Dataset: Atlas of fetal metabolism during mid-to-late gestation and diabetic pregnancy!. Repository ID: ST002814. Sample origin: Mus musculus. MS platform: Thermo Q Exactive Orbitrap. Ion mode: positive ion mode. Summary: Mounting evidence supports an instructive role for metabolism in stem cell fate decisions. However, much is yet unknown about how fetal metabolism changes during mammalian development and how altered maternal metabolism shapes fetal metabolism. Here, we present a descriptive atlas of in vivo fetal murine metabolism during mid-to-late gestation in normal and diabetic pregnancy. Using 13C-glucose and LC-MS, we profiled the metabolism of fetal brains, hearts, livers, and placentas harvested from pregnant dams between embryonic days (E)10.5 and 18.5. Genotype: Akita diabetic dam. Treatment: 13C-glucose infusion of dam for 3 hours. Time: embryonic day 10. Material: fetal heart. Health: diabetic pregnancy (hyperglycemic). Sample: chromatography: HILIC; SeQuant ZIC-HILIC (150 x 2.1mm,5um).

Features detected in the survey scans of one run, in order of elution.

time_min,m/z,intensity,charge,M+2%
1.09,383.205,6.0e3,-,-
1.09,234.038,5.1e3,-,-
1.09,203.956,5.0e3,-,-
1.09,234.065,4.8e3,-,-
1.09,188.958,4.4e3,-,-
1.09,104.075,4.1e3,-,-
1.09,130.050,4.0e3,-,-
1.15,212.141,7.2e3,-,-
1.15,241.086,5.6e3,-,-
1.15,447.161,4.1e3,-,-
1.20,342.203,1.6e4,-,-
1.20,315.253,4.5e3,-,-
1.41,405.275,3.1e5,-,-
1.91,185.118,3.0e5,-,-
2.00,271.202,2.6e5,-,-
2.00,376.343,2.5e5,-,-
2.05,395.364,3.0e5,-,-
2.05,302.246,1.8e5,-,-
2.10,248.150,2.2e5,-,-
2.10,192.192,2.2e5,-,-
2.10,227.176,1.8e5,-,-
2.14,197.094,2.5e5,-,-
2.19,170.109,2.4e5,-,-
2.19,156.081,2.2e5,-,-
2.19,282.336,1.3e5,-,-
2.24,200.153,2.7e5,-,-
2.24,188.148,2.7e5,-,-
2.24,100.076,1.8e5,-,-
2.24,97.065,1.5e5,-,-
2.24,121.065,1.2e5,-,-
2.28,343.223,3.1e5,-,-
2.28,218.176,3.1e5,-,-
2.28,387.267,3.0e5,-,-
2.28,590.362,2.3e5,-,-
2.28,138.092,2.1e5,-,-
2.28,156.154,2.0e5,-,-
2.28,517.386,1.5e5,-,-
2.28,485.396,1.3e5,-,-
2.28,154.095,1.3e5,-,-
2.28,824.428,1.2e5,-,-
